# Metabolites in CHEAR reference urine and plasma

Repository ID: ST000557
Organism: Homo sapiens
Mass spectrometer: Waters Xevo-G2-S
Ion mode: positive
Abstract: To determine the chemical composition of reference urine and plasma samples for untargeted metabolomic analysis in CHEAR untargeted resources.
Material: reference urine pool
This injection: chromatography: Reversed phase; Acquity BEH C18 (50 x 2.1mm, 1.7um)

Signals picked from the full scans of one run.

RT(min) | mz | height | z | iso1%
0.33 | 221.020 | 1.1e5 | - | -
0.33 | 157.077 | 8.4e3 | - | -
0.35 | 143.061 | 2.9e5 | 1 | 9
0.35 | 160.412 | 2.1e5 | - | -
0.35 | 160.192 | 1.2e5 | - | -
0.35 | 143.214 | 9.8e4 | - | -
0.35 | 160.540 | 8.0e4 | - | -
0.35 | 160.378 | 7.3e4 | - | -
0.35 | 160.705 | 6.1e4 | - | -
0.35 | 160.574 | 4.8e4 | - | -
0.35 | 160.866 | 2.7e4 | - | -
0.35 | 134.061 | 2.3e4 | 1 | 4
0.35 | 142.053 | 1.4e4 | - | -
0.35 | 116.050 | 7.1e3 | 1 | 5
0.36 | 160.087 | 8.4e5 | 1 | 4
0.36 | 160.250 | 4.4e5 | 1 | 0
0.36 | 158.072 | 2.1e3 | - | -
0.36 | 89.039 | 7.3e2 | - | -
0.47 | 286.949 | 2.0e3 | - | -
0.47 | 395.962 | 1.0e3 | 1 | 15
0.50 | 284.953 | 4.5e3 | - | -
0.50 | 276.963 | 7.1e2 | - | -
0.53 | 280.951 | 1.4e3 | - | -
0.55 | 391.968 | 2.2e3 | - | -
0.55 | 285.955 | 9.8e2 | - | -
0.55 | 279.092 | 7.1e2 | - | -
0.57 | 288.944 | 1.1e3 | - | -
0.58 | 283.950 | 1.3e3 | - | -
0.60 | 389.970 | 5.7e3 | - | -
0.60 | 278.956 | 4.3e3 | - | -
0.60 | 285.949 | 9.4e2 | - | -
0.72 | 287.950 | 1.4e3 | - | -
0.74 | 288.945 | 1.1e3 | 1 | 23
0.76 | 280.954 | 1.1e3 | - | -
0.76 | 288.948 | 8.8e2 | - | -
0.78 | 273.956 | 7.5e2 | - | -
0.79 | 327.023 | 1.7e3 | - | -
0.79 | 329.016 | 7.6e2 | - | -
0.81 | 206.968 | 8.9e2 | 1 | 16
0.83 | 275.948 | 4.2e4 | 1 | 26
